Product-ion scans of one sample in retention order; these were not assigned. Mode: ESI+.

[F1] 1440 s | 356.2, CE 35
131.1 : 30%; 163.0 : 6%; 164.1 : 6%; 176.9 : 100%; 337.7 : 5%; 338.7 : 79%

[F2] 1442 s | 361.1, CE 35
181.1 : 5%; 185.1 : 8%; 199.1 : 16%; 203.1 : 15%; 299.2 : 53%; 315.2 : 100%; 343.2 : 14%

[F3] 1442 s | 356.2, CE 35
131.1 : 29%; 163.1 : 20%; 164.1 : 27%; 176.9 : 100%; 290.1 : 5%; 302.1 : 3%; 337.8 : 8%; 338.7 : 85%

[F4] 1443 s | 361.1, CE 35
181.1 : 5%; 185.1 : 8%; 199.2 : 17%; 203.2 : 16%; 299.2 : 50%; 315.2 : 100%; 343.2 : 12%

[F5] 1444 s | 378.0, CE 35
309.9 : 100%

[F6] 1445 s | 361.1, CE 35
181.1 : 5%; 185.1 : 8%; 199.2 : 17%; 203.1 : 14%; 299.2 : 54%; 315.2 : 100%; 343.2 : 14%; 352.1 : 4%

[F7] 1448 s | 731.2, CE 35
377.1 : 100%

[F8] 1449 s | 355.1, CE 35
145.0 : 4%; 163.1 : 100%; 235.1 : 15%; 259.1 : 15%; 289.1 : 23%; 301.1 : 9%; 319.2 : 8%; 337.1 : 33%

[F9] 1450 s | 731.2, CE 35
377.1 : 100%

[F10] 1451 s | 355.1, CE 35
145.0 : 4%; 163.0 : 100%; 235.1 : 17%; 259.1 : 15%; 289.1 : 27%; 301.1 : 11%; 319.2 : 8%; 337.1 : 35%

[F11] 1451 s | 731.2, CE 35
377.1 : 100%

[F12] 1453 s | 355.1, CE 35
145.0 : 3%; 163.0 : 100%; 235.1 : 18%; 259.1 : 17%; 289.1 : 29%; 301.2 : 11%; 319.1 : 10%; 337.1 : 41%

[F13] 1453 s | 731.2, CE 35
377.1 : 100%

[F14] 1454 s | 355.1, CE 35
145.1 : 4%; 163.0 : 100%; 235.1 : 16%; 259.2 : 15%; 289.1 : 24%; 301.2 : 11%; 319.1 : 8%; 337.1 : 34%

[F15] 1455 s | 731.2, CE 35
377.1 : 100%

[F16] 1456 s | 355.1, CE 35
145.1 : 4%; 163.0 : 100%; 235.1 : 15%; 259.1 : 14%; 289.1 : 24%; 301.2 : 10%; 319.1 : 8%; 337.1 : 33%

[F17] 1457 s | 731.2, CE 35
377.1 : 100%

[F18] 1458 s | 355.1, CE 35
145.0 : 4%; 163.0 : 100%; 235.1 : 14%; 259.1 : 13%; 289.1 : 21%; 301.1 : 9%; 319.1 : 7%; 337.1 : 29%

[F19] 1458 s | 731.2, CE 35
377.1 : 100%

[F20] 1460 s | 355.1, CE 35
145.1 : 4%; 163.1 : 100%; 235.1 : 12%; 259.1 : 11%; 289.1 : 18%; 301.2 : 8%; 319.1 : 6%; 337.1 : 26%

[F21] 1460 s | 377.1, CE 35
179.0 : 3%; 185.1 : 14%; 197.1 : 7%; 215.1 : 51%; 308.0 : 22%; 309.0 : 70%; 331.1 : 5%; 359.1 : 100%

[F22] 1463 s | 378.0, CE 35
310.0 : 100%

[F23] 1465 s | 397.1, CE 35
174.1 : 17%; 176.2 : 8%; 199.2 : 8%; 224.1 : 14%; 227.1 : 19%; 235.1 : 36%; 236.1 : 47%; 265.2 : 7%; 270.9 : 9%; 285.1 : 16%; 288.5 : 7%; 295.1 : 63%; 310.4 : 12%; 315.5 : 27%; 316.4 : 8%; 324.7 : 8%; 331.4 : 9%; 337.0 : 23%; 351.2 : 19%; 355.1 : 90%; 365.2 : 100%; 366.5 : 7%; 367.8 : 15%; 375.6 : 19%; 376.2 : 7%; 379.1 : 51%; 387.3 : 7%; 388.2 : 20%

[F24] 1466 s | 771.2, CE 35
397.2 : 100%

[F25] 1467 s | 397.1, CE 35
149.0 : 7%; 185.3 : 13%; 227.1 : 28%; 236.2 : 22%; 266.9 : 6%; 273.4 : 18%; 285.1 : 15%; 295.0 : 68%; 315.0 : 8%; 316.1 : 16%; 316.8 : 9%; 318.3 : 7%; 331.0 : 10%; 337.0 : 24%; 341.2 : 7%; 343.3 : 7%; 345.3 : 42%; 348.2 : 12%; 351.2 : 8%; 353.2 : 8%; 355.1 : 100%; 365.3 : 65%; 366.4 : 16%; 375.6 : 28%; 379.3 : 13%; 382.3 : 7%; 383.2 : 10%; 388.4 : 7%

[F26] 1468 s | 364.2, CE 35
109.1 : 5%; 167.1 : 16%; 185.0 : 100%; 346.7 : 7%

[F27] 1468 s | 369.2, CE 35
185.0 : 53%; 203.0 : 3%; 207.2 : 100%; 279.4 : 4%; 351.3 : 6%; 360.2 : 4%

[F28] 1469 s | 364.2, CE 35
109.1 : 5%; 167.1 : 14%; 185.0 : 100%; 346.8 : 9%

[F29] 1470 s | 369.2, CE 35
185.0 : 44%; 207.2 : 100%; 351.3 : 4%

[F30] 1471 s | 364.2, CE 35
109.1 : 5%; 167.1 : 15%; 185.0 : 100%; 346.2 : 4%; 346.9 : 5%

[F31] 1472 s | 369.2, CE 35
185.1 : 59%; 207.1 : 100%; 351.2 : 7%

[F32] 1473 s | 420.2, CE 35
133.1 : 6%; 175.1 : 5%; 205.0 : 4%; 223.1 : 44%; 240.2 : 8%; 241.0 : 20%; 253.0 : 8%; 258.2 : 10%; 258.9 : 50%; 270.8 : 29%; 277.0 : 4%; 288.2 : 7%; 294.9 : 100%; 402.7 : 29%

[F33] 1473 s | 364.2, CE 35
109.0 : 5%; 167.1 : 15%; 185.0 : 100%; 346.2 : 4%; 346.9 : 6%

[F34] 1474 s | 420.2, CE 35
133.1 : 5%; 150.1 : 4%; 175.2 : 3%; 205.0 : 4%; 217.0 : 3%; 223.1 : 47%; 240.8 : 28%; 252.8 : 12%; 258.8 : 63%; 270.3 : 5%; 270.9 : 24%; 276.9 : 6%; 288.2 : 5%; 294.3 : 11%; 294.9 : 100%; 402.0 : 8%; 402.8 : 30%

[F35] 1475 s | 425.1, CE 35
263.1 : 4%; 275.1 : 10%; 293.2 : 100%; 317.1 : 14%; 333.1 : 4%; 335.2 : 14%; 407.3 : 7%

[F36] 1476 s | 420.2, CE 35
127.1 : 3%; 133.0 : 6%; 145.1 : 3%; 150.1 : 4%; 205.1 : 5%; 217.0 : 4%; 223.0 : 46%; 240.1 : 4%; 241.0 : 21%; 253.0 : 9%; 258.0 : 6%; 258.8 : 49%; 270.3 : 5%; 270.9 : 21%; 276.9 : 4%; 288.2 : 5%; 294.9 : 100%; 402.4 : 19%; 403.0 : 13%

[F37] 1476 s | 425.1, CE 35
263.2 : 4%; 275.2 : 8%; 293.1 : 100%; 317.2 : 13%; 333.1 : 6%; 335.0 : 13%; 357.2 : 3%; 395.2 : 4%; 407.1 : 6%

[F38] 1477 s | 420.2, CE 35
127.1 : 4%; 133.0 : 5%; 150.1 : 6%; 175.1 : 4%; 205.1 : 5%; 223.0 : 49%; 235.2 : 3%; 240.7 : 28%; 253.0 : 14%; 258.1 : 7%; 258.8 : 62%; 270.4 : 5%; 271.0 : 29%; 276.9 : 6%; 288.1 : 8%; 294.4 : 23%; 295.1 : 100%; 401.6 : 4%; 402.6 : 32%

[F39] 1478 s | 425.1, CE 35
259.1 : 4%; 263.1 : 5%; 275.2 : 22%; 293.2 : 100%; 317.1 : 18%; 333.2 : 8%; 335.2 : 21%; 342.1 : 4%; 365.2 : 6%; 377.3 : 4%; 406.9 : 4%

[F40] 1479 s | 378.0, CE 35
310.0 : 100%

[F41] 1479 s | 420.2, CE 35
127.1 : 3%; 133.1 : 6%; 145.1 : 3%; 150.2 : 4%; 205.1 : 6%; 217.1 : 3%; 222.4 : 4%; 223.1 : 35%; 240.9 : 24%; 253.0 : 10%; 258.0 : 5%; 258.8 : 46%; 271.0 : 22%; 277.0 : 4%; 288.0 : 7%; 294.9 : 100%; 401.9 : 5%; 402.8 : 22%

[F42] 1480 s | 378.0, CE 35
310.0 : 100%

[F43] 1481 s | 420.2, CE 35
133.0 : 6%; 145.2 : 3%; 205.0 : 7%; 217.0 : 4%; 223.0 : 27%; 235.1 : 5%; 240.2 : 4%; 240.8 : 19%; 252.4 : 4%; 253.1 : 9%; 258.2 : 15%; 259.0 : 49%; 270.9 : 26%; 273.2 : 3%; 275.1 : 3%; 277.1 : 4%; 288.1 : 6%; 294.9 : 100%; 374.1 : 9%; 396.7 : 4%; 402.2 : 15%; 402.9 : 17%

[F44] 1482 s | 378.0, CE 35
310.0 : 100%

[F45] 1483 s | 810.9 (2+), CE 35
308.2 : 3%; 665.9 : 8%; 666.5 : 7%; 679.8 : 32%; 680.5 : 24%; 722.4 : 8%; 723.1 : 7%; 727.5 : 3%; 736.6 : 100%; 737.5 : 7%; 787.9 : 12%; 788.6 : 9%; 793.1 : 7%; 793.9 : 3%; 801.7 : 3%; 994.4 : 5%; 1065.5 : 8%; 1066.5 : 4%; 1164.5 : 19%; 1165.5 : 9%; 1221.5 : 7%; 1222.7 : 5%

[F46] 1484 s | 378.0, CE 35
309.9 : 100%

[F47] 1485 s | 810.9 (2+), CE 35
666.1 : 13%; 680.1 : 56%; 722.6 : 13%; 728.1 : 4%; 736.6 : 100%; 737.4 : 8%; 788.1 : 17%; 792.8 : 4%; 793.7 : 9%; 801.6 : 5%; 994.5 : 4%; 1065.5 : 9%; 1066.5 : 3%; 1164.6 : 18%; 1165.6 : 8%; 1221.5 : 7%; 1222.6 : 5%

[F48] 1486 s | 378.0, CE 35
310.0 : 100%

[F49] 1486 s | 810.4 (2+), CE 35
308.2 : 4%; 456.2 : 3%; 666.2 : 22%; 671.5 : 4%; 679.9 : 53%; 680.5 : 36%; 722.3 : 14%; 723.1 : 10%; 727.7 : 8%; 736.4 : 100%; 737.0 : 70%; 788.1 : 29%; 793.2 : 12%; 794.0 : 4%; 801.6 : 4%; 994.4 : 7%; 995.5 : 3%; 1065.5 : 13%; 1066.5 : 6%; 1164.5 : 30%; 1165.6 : 16%; 1221.5 : 11%; 1222.6 : 7%

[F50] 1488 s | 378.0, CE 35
310.0 : 100%

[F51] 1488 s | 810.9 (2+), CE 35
308.2 : 4%; 665.9 : 15%; 666.6 : 9%; 679.8 : 47%; 680.5 : 43%; 722.6 : 21%; 727.9 : 7%; 736.3 : 100%; 737.0 : 75%; 788.1 : 27%; 789.0 : 3%; 792.8 : 4%; 793.7 : 12%; 801.7 : 5%; 994.4 : 6%; 995.5 : 5%; 1065.5 : 13%; 1066.5 : 6%; 1164.6 : 28%; 1165.6 : 15%; 1221.6 : 11%; 1222.6 : 8%

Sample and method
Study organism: Eucalyptus camaldulensis
Acquired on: LTQ-FT (Thermo Fisher Scientific)
Sample: organism: Eucalyptus camaldulensis; tissue: leaf; isolate: KDRI2022_SE32_EC0001
Data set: Eucalyptus camaldulensis leaf metabolite analysis
Accession: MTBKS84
